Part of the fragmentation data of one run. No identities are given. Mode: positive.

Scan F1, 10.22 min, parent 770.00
533.260 [999], 593.281 [436],
613.482 [420], 594.286 [407],
109.101 [396], 682.638 [393],
564.280 [350], 592.273 [350],
560.233 [322], 121.103 [317],
241.202 [275], 533.225 [249],
135.117 [240], 261.220 [240],
133.102 [238], 183.119 [233],
189.171 [226], 189.092 [223],
591.273 [223], 147.117 [215],
267.212 [213], 161.135 [211]

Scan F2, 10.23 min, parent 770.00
593.283 [999], 533.260 [764],
159.118 [745], 161.134 [716],
145.102 [670], 149.133 [548],
147.119 [526], 313.283 [511],
119.086 [488], 177.167 [488],
175.150 [455], 93.072 [430],
187.149 [426], 157.106 [402],
534.263 [400], 213.169 [397],
201.164 [396], 593.255 [391],
121.104 [382], 628.458 [380],
611.466 [375], 95.086 [357]

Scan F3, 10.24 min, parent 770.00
335.256 [999], 593.285 [983],
533.254 [974], 201.167 [891],
173.135 [836], 119.088 [767],
199.153 [706], 564.294 [699],
159.123 [649], 593.261 [647],
187.150 [612], 147.120 [599],
123.121 [580], 133.101 [562],
171.117 [531], 614.480 [528],
551.489 [506], 95.087 [501],
149.138 [497], 135.116 [482],
131.089 [481], 327.210 [478]

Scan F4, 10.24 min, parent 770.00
593.283 [999], 159.117 [597],
533.259 [591], 313.284 [511],
145.104 [508], 133.104 [485],
135.117 [462], 327.208 [419],
613.484 [413], 215.182 [379],
119.089 [361], 594.287 [358],
335.261 [357], 147.118 [349],
592.264 [330], 105.073 [329],
564.289 [326], 682.636 [324],
291.210 [303], 107.086 [298],
171.122 [288], 269.224 [286]

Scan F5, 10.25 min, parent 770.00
593.273 [999], 682.639 [894],
175.151 [561], 533.273 [524],
133.105 [517], 121.104 [517],
161.133 [496], 95.090 [447],
107.087 [433], 577.523 [390],
145.104 [388], 163.149 [388],
611.476 [385], 119.086 [358],
147.119 [356], 592.276 [354],
290.173 [334], 614.507 [324],
109.102 [306], 171.117 [306],
579.542 [302], 167.071 [301]

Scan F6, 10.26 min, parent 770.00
533.270 [999], 159.120 [889],
682.648 [757], 123.118 [671],
161.134 [653], 593.288 [564],
564.295 [469], 107.088 [467],
613.490 [465], 193.126 [446],
683.627 [427], 145.102 [416],
158.108 [405], 615.521 [395],
91.059 [388], 105.073 [381],
653.486 [381], 564.263 [376],
149.024 [375], 173.136 [372],
335.261 [362], 149.135 [359]

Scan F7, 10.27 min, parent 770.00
159.119 [999], 145.103 [761],
613.487 [726], 175.150 [706],
593.282 [662], 173.135 [617],
682.646 [602], 161.136 [598],
327.209 [482], 335.264 [467],
151.079 [465], 135.119 [446],
107.088 [416], 95.086 [353],
149.136 [353], 157.108 [347],
337.279 [342], 533.260 [341],
313.276 [337], 609.265 [337],
105.072 [331], 171.116 [320]

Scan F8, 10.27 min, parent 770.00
145.101 [999], 161.135 [971],
593.292 [949], 147.121 [759],
133.102 [668], 119.088 [611],
175.152 [603], 592.272 [585],
533.262 [582], 105.072 [533],
171.116 [524], 157.104 [505],
593.266 [493], 261.224 [461],
109.102 [435], 611.475 [433],
383.329 [430], 189.163 [422],
594.295 [422], 123.115 [379],
159.118 [368], 189.092 [366]

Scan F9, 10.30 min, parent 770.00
682.630 [999], 593.271 [783],
147.115 [756], 119.088 [675],
611.472 [603], 612.461 [521],
613.476 [511], 145.099 [495],
173.132 [485], 594.275 [464],
187.147 [463], 175.151 [457],
533.255 [449], 105.072 [433],
159.116 [427], 684.640 [424],
710.659 [394], 107.086 [391],
577.523 [388], 313.271 [374],
121.103 [360], 283.262 [357]

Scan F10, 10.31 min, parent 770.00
159.115 [999], 147.115 [880],
593.275 [716], 611.457 [692],
215.182 [661], 189.166 [649],
171.117 [618], 187.148 [602],
133.098 [593], 335.254 [589],
682.630 [567], 227.182 [553],
613.495 [502], 683.633 [485],
533.256 [482], 161.132 [475],
595.478 [473], 81.072 [464],
522.432 [464], 149.134 [461],
696.649 [458], 109.103 [452]

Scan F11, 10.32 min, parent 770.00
593.273 [999], 335.258 [437],
135.118 [386], 133.101 [357],
161.130 [347], 147.117 [347],
613.475 [338], 682.661 [334],
283.266 [304], 177.162 [284],
213.161 [277], 183.119 [275],
551.504 [263], 523.466 [257],
119.088 [250], 123.115 [247],
125.095 [247], 185.137 [234],
277.221 [231], 685.645 [228],
710.656 [226], 273.185 [222]

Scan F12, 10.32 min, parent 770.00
593.273 [999], 173.133 [783],
682.634 [773], 564.286 [607],
533.257 [563], 149.136 [552],
175.149 [551], 335.263 [534],
313.281 [519], 135.118 [510],
145.103 [498], 213.161 [433],
109.104 [421], 261.218 [418],
663.456 [407], 395.363 [406],
147.113 [403], 170.110 [377],
227.107 [356], 227.179 [350],
277.215 [349], 573.493 [348]

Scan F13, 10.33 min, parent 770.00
710.672 [999], 682.631 [992],
335.256 [979], 593.266 [948],
147.118 [879], 533.251 [791],
594.273 [783], 613.486 [758],
135.119 [683], 611.463 [672],
109.100 [604], 696.651 [589],
564.295 [556], 217.160 [507],
225.166 [500], 615.506 [492],
534.231 [484], 159.119 [481],
710.571 [467], 327.209 [465],
627.450 [459], 121.102 [453]

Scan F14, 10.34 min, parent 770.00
682.628 [999], 173.132 [771],
121.102 [720], 165.088 [564],
161.129 [542], 533.249 [514],
187.148 [489], 119.087 [469],
147.118 [460], 201.163 [448],
135.113 [431], 611.464 [418],
171.118 [416], 107.086 [411],
335.260 [410], 149.132 [391],
105.070 [389], 175.147 [387],
593.284 [386], 93.069 [366],
564.286 [359], 438.183 [356]

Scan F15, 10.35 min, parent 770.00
593.271 [999], 133.102 [898],
682.635 [792], 145.102 [786],
121.101 [754], 533.255 [633],
411.357 [603], 335.253 [572],
573.489 [490], 710.674 [476],
187.145 [473], 594.272 [468],
613.480 [437], 339.295 [435],
149.133 [422], 123.118 [400],
157.102 [400], 109.103 [393],
135.113 [368], 313.276 [349],
297.253 [346], 534.256 [340]

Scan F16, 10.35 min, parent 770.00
133.101 [999], 135.116 [987],
147.117 [971], 684.648 [938],
173.134 [919], 107.087 [878],
593.264 [839], 201.163 [828],
313.271 [812], 682.622 [792],
213.164 [774], 327.207 [739],
564.282 [724], 187.149 [719],
611.459 [688], 283.262 [670],
255.209 [668], 159.115 [639],
229.193 [605], 425.325 [596],
613.499 [594], 157.102 [578]

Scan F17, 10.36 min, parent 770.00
159.116 [999], 593.282 [915],
313.273 [762], 335.256 [744],
682.628 [712], 533.255 [711],
161.132 [686], 594.277 [636],
684.650 [636], 147.117 [618],
683.632 [592], 133.102 [581],
613.463 [556], 119.087 [500],
397.378 [492], 564.289 [420],
187.144 [418], 189.092 [403],
173.133 [383], 280.269 [376],
211.144 [371], 95.086 [352]

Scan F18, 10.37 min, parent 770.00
133.102 [999], 593.278 [874],
121.101 [844], 613.484 [673],
682.637 [671], 147.116 [642],
313.280 [468], 109.098 [459],
135.116 [455], 683.645 [451],
696.652 [451], 710.661 [450],
159.120 [435], 615.498 [431],
173.133 [429], 592.262 [392],
175.148 [388], 199.143 [383],
335.250 [372], 201.166 [352],
241.187 [352], 123.118 [350]

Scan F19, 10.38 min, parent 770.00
682.629 [999], 593.270 [919],
135.118 [627], 161.132 [552],
107.084 [507], 163.147 [485],
335.257 [485], 151.073 [470],
683.641 [452], 173.134 [449],
145.103 [430], 243.213 [417],
613.478 [389], 147.116 [388],
696.652 [387], 537.494 [385],
201.160 [375], 119.080 [370],
121.100 [370], 175.148 [370],
95.086 [370], 91.055 [355]

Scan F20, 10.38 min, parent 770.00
533.257 [999], 613.481 [867],
682.643 [827], 93.070 [668],
393.340 [552], 135.118 [538],
147.115 [516], 593.271 [473],
149.131 [445], 157.105 [427],
151.075 [422], 594.278 [422],
696.636 [416], 199.150 [414],
133.102 [394], 617.511 [386],
603.535 [374], 105.068 [348],
341.311 [343], 119.084 [333],
671.451 [324], 283.267 [313]

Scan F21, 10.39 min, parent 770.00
313.273 [999], 613.482 [906],
593.278 [860], 105.072 [756],
147.116 [714], 95.086 [642],
107.087 [606], 135.123 [508],
335.263 [500], 682.636 [487],
93.071 [481], 215.179 [479],
290.175 [476], 684.652 [469],
339.278 [468], 157.099 [448],
173.132 [421], 698.653 [419],
201.165 [406], 564.289 [384],
159.114 [381], 425.315 [371]

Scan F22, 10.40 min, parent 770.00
593.277 [999], 335.260 [668],
159.119 [612], 313.269 [586],
682.637 [568], 613.478 [555],
133.101 [532], 157.100 [525],
145.100 [512], 229.203 [477],
683.635 [441], 161.131 [435],
591.499 [434], 201.166 [416],
121.100 [408], 712.686 [393],
175.147 [389], 147.116 [357],
81.069 [353], 551.497 [350],
107.084 [339], 668.467 [318]

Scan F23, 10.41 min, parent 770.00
593.277 [999], 533.254 [825],
710.666 [721], 613.478 [632],
135.117 [613], 335.258 [521],
682.639 [462], 131.086 [450],
145.103 [450], 149.132 [445],
121.103 [425], 105.070 [424],
337.280 [423], 609.464 [419],
280.263 [408], 171.114 [400],
313.275 [399], 173.136 [397],
261.223 [394], 262.253 [394],
109.101 [365], 327.203 [357]

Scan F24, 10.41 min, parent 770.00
682.630 [999], 684.636 [724],
613.486 [699], 159.117 [691],
313.273 [579], 593.274 [560],
145.102 [492], 161.135 [480],
335.267 [471], 133.102 [465],
283.259 [459], 261.224 [437],
327.206 [404], 163.147 [367],
119.086 [322], 203.183 [319],
683.645 [308], 551.503 [308],
81.072 [303], 669.626 [302],
201.167 [301], 131.084 [299]

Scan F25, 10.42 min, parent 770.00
682.638 [999], 613.476 [786],
335.257 [773], 147.116 [628],
564.286 [615], 145.098 [544],
666.638 [494], 710.657 [494],
397.377 [475], 283.258 [472],
121.102 [472], 215.181 [468],
203.179 [461], 133.102 [451],
135.116 [451], 105.072 [445],
275.205 [427], 159.124 [419],
93.073 [412], 683.616 [399],
537.484 [393], 131.087 [393]

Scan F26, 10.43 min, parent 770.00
613.483 [999], 682.630 [979],
335.259 [784], 135.118 [754],
684.646 [662], 614.479 [629],
145.103 [551], 710.666 [520],
149.132 [492], 187.147 [488],
533.260 [480], 593.272 [460],
107.087 [459], 133.100 [450],
712.667 [450], 327.202 [446],
615.493 [421], 336.261 [418],
147.115 [411], 592.261 [410],
148.122 [402], 165.092 [385]

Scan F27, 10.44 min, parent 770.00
335.256 [999], 684.650 [616],
313.276 [609], 613.472 [579],
163.148 [504], 533.253 [504],
593.276 [474], 159.117 [464],
337.272 [441], 133.101 [434],
613.493 [431], 175.147 [415],
145.099 [403], 135.117 [395],
109.101 [386], 683.631 [379],
95.086 [373], 121.103 [369],
147.117 [351], 283.263 [322],
615.505 [322], 552.409 [317]

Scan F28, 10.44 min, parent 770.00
613.478 [999], 335.256 [488],
684.645 [307], 313.274 [271],
147.116 [269], 173.134 [238],
614.487 [221], 159.115 [216],
710.660 [192], 564.289 [190],
199.149 [188], 131.089 [187],
615.489 [177], 668.622 [171],
593.266 [169], 261.223 [162],
593.293 [161], 119.087 [157],
283.260 [151], 337.268 [150],
262.250 [147], 594.277 [147]

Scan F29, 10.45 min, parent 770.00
613.483 [999], 335.257 [734],
682.634 [376], 593.279 [338],
684.635 [316], 133.103 [252],
119.086 [251], 595.460 [250],
107.085 [233], 135.120 [231],
696.646 [221], 121.103 [209],
159.119 [201], 333.238 [195],
203.183 [194], 109.102 [194],
533.262 [194], 280.271 [192],
145.100 [191], 467.376 [178],
614.464 [177], 137.133 [160]

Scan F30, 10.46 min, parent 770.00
613.483 [999], 335.259 [702],
595.470 [465], 614.486 [411],
593.279 [304], 552.414 [286],
147.115 [218], 698.657 [195],
682.641 [177], 337.276 [174],
189.166 [167], 185.136 [161],
119.087 [160], 684.652 [160],
107.087 [150], 261.221 [149],
131.085 [147], 199.148 [143],
313.273 [128], 187.153 [127],
533.251 [124], 93.070 [123]

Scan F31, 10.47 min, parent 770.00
613.481 [999], 335.262 [458],
615.499 [303], 614.487 [300],
552.397 [291], 133.100 [280],
147.115 [223], 533.255 [216],
145.102 [213], 682.637 [179],
107.085 [160], 173.132 [155],
593.273 [153], 684.643 [150],
119.086 [140], 668.629 [134],
261.216 [133], 161.132 [132],
159.117 [132], 467.381 [130],
93.071 [126], 109.102 [124]

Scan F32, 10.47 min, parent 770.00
613.482 [999], 335.255 [877],
552.405 [431], 614.487 [414],
145.101 [342], 682.632 [308],
684.649 [298], 336.261 [267],
564.279 [245], 147.120 [230],
173.133 [229], 261.223 [223],
133.100 [222], 668.624 [216],
95.088 [210], 159.115 [196],
337.275 [196], 123.118 [175],
109.104 [174], 187.146 [162],
595.472 [162], 199.147 [155]

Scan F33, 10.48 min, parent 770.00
613.486 [999], 335.257 [568],
552.408 [501], 614.481 [428],
682.635 [245], 593.281 [225],
337.272 [224], 668.637 [207],
161.129 [205], 313.276 [202],
133.101 [202], 147.116 [190],
149.133 [190], 683.635 [186],
145.104 [179], 159.118 [178],
109.104 [159], 564.290 [159],
274.182 [157], 264.269 [153],
173.134 [147], 553.410 [147]

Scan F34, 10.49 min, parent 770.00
613.479 [999], 335.257 [762],
552.403 [655], 682.633 [272],
614.489 [263], 595.468 [228],
159.119 [217], 313.274 [183],
243.212 [170], 336.259 [166],
133.101 [157], 684.650 [156],
553.410 [154], 149.132 [150],
564.279 [149], 539.397 [149],
135.116 [148], 95.085 [137],
259.208 [136], 274.179 [134],
161.130 [126], 593.281 [124]

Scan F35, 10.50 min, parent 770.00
613.481 [999], 552.401 [791],
335.258 [694], 614.483 [381],
135.119 [315], 133.101 [308],
553.409 [307], 595.473 [294],
682.632 [291], 274.180 [290],
684.640 [260], 159.117 [259],
668.614 [239], 683.638 [239],
615.491 [222], 313.271 [207],
283.266 [193], 259.203 [187],
161.132 [184], 261.218 [181],
710.658 [173], 147.119 [167]

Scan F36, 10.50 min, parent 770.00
613.482 [999], 335.259 [639],
552.403 [540], 145.101 [294],
614.477 [270], 682.642 [261],
133.101 [250], 283.261 [250],
171.120 [231], 696.656 [229],
593.276 [229], 261.221 [208],
337.271 [206], 201.165 [185],
199.151 [181], 684.654 [179],
157.102 [156], 147.116 [152],
710.675 [150], 159.119 [150],
682.615 [147], 274.184 [147]

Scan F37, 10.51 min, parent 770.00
613.482 [999], 335.262 [934],
614.488 [865], 159.118 [614],
682.626 [523], 107.088 [514],
552.410 [355], 593.268 [342],
668.623 [322], 684.659 [284],
553.411 [279], 594.279 [272],
313.273 [271], 336.260 [263],
119.088 [261], 592.269 [236],
213.168 [230], 105.071 [224],
685.646 [221], 591.251 [207],
533.251 [205], 185.131 [200]

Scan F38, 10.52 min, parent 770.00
613.485 [999], 335.262 [784],
593.272 [533], 615.482 [408],
614.480 [406], 261.220 [380],
161.136 [343], 119.084 [301],
313.277 [300], 552.406 [291],
533.256 [289], 159.120 [278],
107.087 [263], 611.472 [255],
215.181 [247], 337.273 [243],
682.623 [241], 333.249 [239],
609.270 [238], 564.288 [235],
171.115 [235], 283.260 [228]

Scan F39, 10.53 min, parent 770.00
613.479 [999], 335.256 [493],
533.249 [407], 682.632 [404],
161.133 [335], 564.293 [281],
185.135 [277], 669.626 [265],
593.277 [262], 614.487 [248],
327.203 [233], 215.178 [229],
201.166 [223], 683.643 [202],
395.364 [201], 159.118 [196],
684.643 [194], 596.477 [191],
145.101 [184], 119.088 [182],
592.254 [176], 615.487 [174]

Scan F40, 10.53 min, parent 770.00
613.484 [999], 335.259 [834],
684.652 [563], 593.272 [559],
682.633 [468], 612.463 [468],
135.116 [434], 147.115 [432],
614.484 [421], 668.619 [420],
595.468 [415], 313.278 [387],
149.135 [375], 201.163 [348],
552.410 [321], 109.100 [309],
145.103 [306], 617.247 [295],
591.504 [282], 611.471 [279],
533.256 [271], 171.119 [269]

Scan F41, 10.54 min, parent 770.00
613.487 [999], 335.257 [980],
668.620 [545], 682.633 [528],
145.100 [523], 615.249 [458],
107.088 [421], 337.274 [417],
684.654 [404], 611.462 [401],
149.133 [383], 710.672 [364],
171.114 [343], 593.284 [335],
133.096 [333], 684.617 [330],
712.680 [324], 614.485 [322],
654.588 [318], 564.287 [316],
595.474 [315], 159.118 [307]

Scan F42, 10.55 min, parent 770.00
613.481 [999], 283.260 [712],
335.261 [576], 611.467 [483],
668.625 [443], 119.087 [420],
147.116 [392], 175.146 [370],
684.651 [364], 159.117 [358],
313.274 [344], 564.282 [340],
533.260 [291], 161.136 [289],
682.634 [287], 107.085 [284],
149.132 [279], 615.241 [273],
243.211 [269], 339.281 [230],
614.484 [229], 145.105 [218]

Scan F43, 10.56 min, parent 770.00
613.483 [999], 564.284 [839],
682.625 [829], 283.258 [815],
611.460 [729], 313.276 [712],
684.638 [621], 147.119 [575],
135.115 [572], 121.102 [568],
335.260 [557], 593.281 [548],
609.263 [535], 668.617 [527],
615.252 [523], 282.281 [518],
173.133 [512], 337.275 [508],
161.133 [506], 591.260 [484],
327.206 [475], 614.483 [471]

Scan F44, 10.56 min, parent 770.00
613.478 [999], 611.465 [979],
684.646 [902], 682.623 [771],
173.133 [766], 614.484 [686],
283.266 [663], 593.279 [613],
159.118 [611], 203.182 [586],
595.474 [573], 612.469 [528],
564.292 [522], 397.380 [506],
614.230 [492], 685.658 [479],
93.070 [469], 201.162 [447],
615.245 [444], 163.148 [431],
161.132 [417], 135.115 [406]

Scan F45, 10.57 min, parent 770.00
611.465 [999], 613.478 [747],
614.485 [551], 135.117 [543],
159.114 [542], 147.118 [533],
313.276 [459], 684.641 [446],
683.644 [430], 201.166 [418],
612.465 [402], 283.265 [397],
145.103 [393], 593.267 [392],
666.640 [380], 109.102 [359],
564.298 [345], 685.647 [343],
335.251 [339], 175.148 [318],
712.679 [318], 616.233 [317]

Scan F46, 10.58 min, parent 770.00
613.475 [999], 335.260 [643],
611.463 [491], 313.272 [487],
283.267 [350], 107.087 [316],
609.450 [315], 614.481 [313],
668.634 [309], 609.272 [300],
593.271 [299], 685.653 [285],
131.083 [285], 530.413 [279],
533.256 [267], 615.233 [261],
161.134 [247], 684.656 [246],
123.082 [246], 121.101 [242],
175.146 [240], 147.119 [235]

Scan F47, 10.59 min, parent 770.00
684.649 [999], 611.464 [854],
283.265 [659], 613.475 [642],
335.254 [563], 593.280 [545],
159.114 [528], 530.423 [517],
173.134 [440], 614.486 [428],
149.131 [424], 161.133 [397],
147.118 [386], 175.148 [384],
555.233 [374], 682.630 [372],
107.088 [372], 533.261 [370],
133.102 [360], 668.612 [358],
145.100 [354], 564.279 [346]

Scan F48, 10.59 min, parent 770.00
684.650 [999], 613.489 [984],
530.420 [774], 335.252 [738],
119.086 [693], 145.102 [659],
593.269 [649], 107.088 [630],
533.244 [620], 283.265 [614],
685.650 [600], 682.641 [571],
105.070 [550], 175.147 [547],
159.119 [537], 163.151 [535],
313.276 [493], 187.148 [476],
149.132 [472], 668.623 [452],
611.464 [451], 215.180 [440]

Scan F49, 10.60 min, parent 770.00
335.259 [999], 613.484 [946],
147.117 [916], 121.100 [829],
593.275 [759], 550.268 [719],
159.118 [700], 615.235 [679],
684.648 [679], 133.101 [637],
682.637 [602], 290.176 [560],
109.104 [523], 187.146 [518],
555.233 [510], 201.164 [492],
668.620 [486], 283.260 [469],
107.086 [455], 591.262 [402],
685.638 [402], 616.254 [400]

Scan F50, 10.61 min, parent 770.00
615.246 [999], 550.276 [926],
564.292 [923], 335.264 [898],
684.649 [895], 119.086 [832],
530.416 [816], 283.265 [815],
613.470 [805], 121.101 [794],
313.273 [737], 149.132 [703],
157.104 [663], 175.151 [637],
95.085 [619], 614.240 [618],
593.274 [614], 159.116 [597],
173.133 [594], 161.132 [553],
551.281 [552], 199.145 [532]

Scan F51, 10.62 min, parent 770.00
550.274 [999], 684.650 [379],
313.274 [314], 283.266 [216],
135.118 [195], 564.285 [191],
682.631 [191], 145.101 [183],
93.067 [174], 551.262 [173],
530.431 [167], 147.119 [165],
614.482 [158], 159.119 [154],
173.132 [151], 335.253 [148],
338.277 [147], 105.071 [142],
609.451 [141], 133.102 [136],
710.672 [136], 123.118 [135]

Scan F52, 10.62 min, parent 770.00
550.273 [999], 551.270 [280],
335.254 [163], 684.646 [151],
533.254 [108], 283.253 [103],
107.086 [103], 615.240 [103],
710.661 [99], 283.234 [95],
552.272 [90], 119.088 [87],
255.210 [87], 109.099 [83],
593.285 [82], 685.658 [79],
259.205 [78], 255.229 [70],
609.464 [69], 161.134 [68],
163.148 [67], 696.642 [65]

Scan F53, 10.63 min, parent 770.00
550.270 [999], 551.275 [302],
283.240 [271], 280.040 [118],
684.654 [112], 313.276 [109],
161.133 [101], 613.486 [100],
530.422 [92], 593.281 [86],
105.071 [84], 145.100 [82],
283.266 [79], 157.125 [72],
199.146 [70], 159.118 [68],
710.673 [68], 564.282 [67],
668.624 [67], 173.131 [65],
255.207 [65], 552.286 [64]

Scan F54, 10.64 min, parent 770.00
550.270 [999], 551.275 [339],
283.239 [170], 283.264 [129],
248.070 [127], 684.646 [119],
157.122 [114], 119.087 [108],
564.278 [82], 615.241 [79],
552.273 [77], 175.149 [73],
685.650 [72], 159.115 [69],
313.278 [68], 255.208 [67],
710.665 [66], 173.135 [66],
161.131 [62], 280.041 [62],
613.476 [61], 274.182 [60]

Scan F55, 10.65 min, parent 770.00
550.270 [999], 551.274 [271],
283.238 [167], 255.208 [91],
149.131 [86], 95.085 [86],
684.639 [86], 135.116 [82],
173.131 [77], 530.416 [70],
175.149 [70], 615.246 [69],
613.484 [65], 533.260 [62],
593.282 [61], 147.118 [61],
564.283 [60], 710.660 [59],
682.636 [58], 397.387 [58],
335.255 [55], 283.265 [55]

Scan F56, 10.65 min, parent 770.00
550.269 [999], 551.272 [276],
684.644 [169], 283.235 [126],
280.042 [125], 147.118 [104],
335.257 [100], 564.295 [85],
157.125 [77], 668.623 [76],
593.274 [72], 255.208 [69],
613.485 [65], 187.146 [63],
552.272 [62], 550.223 [62],
696.645 [61], 199.147 [57],
592.273 [57], 274.177 [57],
121.099 [56], 599.499 [56]

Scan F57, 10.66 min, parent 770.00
550.273 [999], 551.276 [487],
684.646 [194], 564.286 [163],
685.655 [134], 149.132 [130],
335.260 [130], 552.267 [129],
173.132 [125], 283.265 [123],
109.101 [115], 668.614 [114],
683.626 [113], 710.671 [112],
119.085 [109], 555.224 [106],
290.173 [103], 121.099 [102],
283.234 [100], 255.214 [90],
285.251 [90], 185.133 [88]

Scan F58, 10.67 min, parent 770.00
550.270 [999], 551.274 [388],
135.116 [232], 173.133 [225],
95.086 [217], 533.253 [193],
335.260 [189], 187.149 [188],
133.102 [176], 615.241 [164],
593.278 [157], 611.465 [147],
684.661 [145], 283.259 [138],
81.070 [128], 313.271 [127],
613.493 [122], 311.294 [120],
420.180 [114], 119.085 [112],
666.645 [110], 283.237 [105]

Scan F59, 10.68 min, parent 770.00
550.271 [999], 684.647 [599],
551.279 [364], 613.489 [362],
161.134 [301], 283.251 [290],
682.628 [285], 595.468 [284],
149.131 [244], 710.654 [230],
335.253 [222], 121.101 [220],
283.271 [208], 133.100 [206],
95.083 [200], 564.298 [193],
656.614 [186], 593.289 [183],
93.071 [171], 669.617 [170],
397.378 [165], 269.239 [154]

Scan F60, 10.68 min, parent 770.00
550.269 [999], 551.270 [342],
121.100 [324], 313.272 [321],
684.654 [313], 203.179 [303],
147.119 [286], 593.285 [272],
591.269 [267], 109.099 [266],
283.263 [247], 95.086 [244],
533.260 [238], 613.483 [235],
161.134 [227], 107.086 [215],
119.085 [206], 685.637 [204],
145.103 [193], 564.273 [192],
201.167 [188], 149.134 [181]

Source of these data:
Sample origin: Sceletium
This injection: method: UPLC BEH C18, Synapt G2 qToF, ESI positive, MSE; extract: methanol; material: leaf
Data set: Sceletium Molecular Networking - All Data
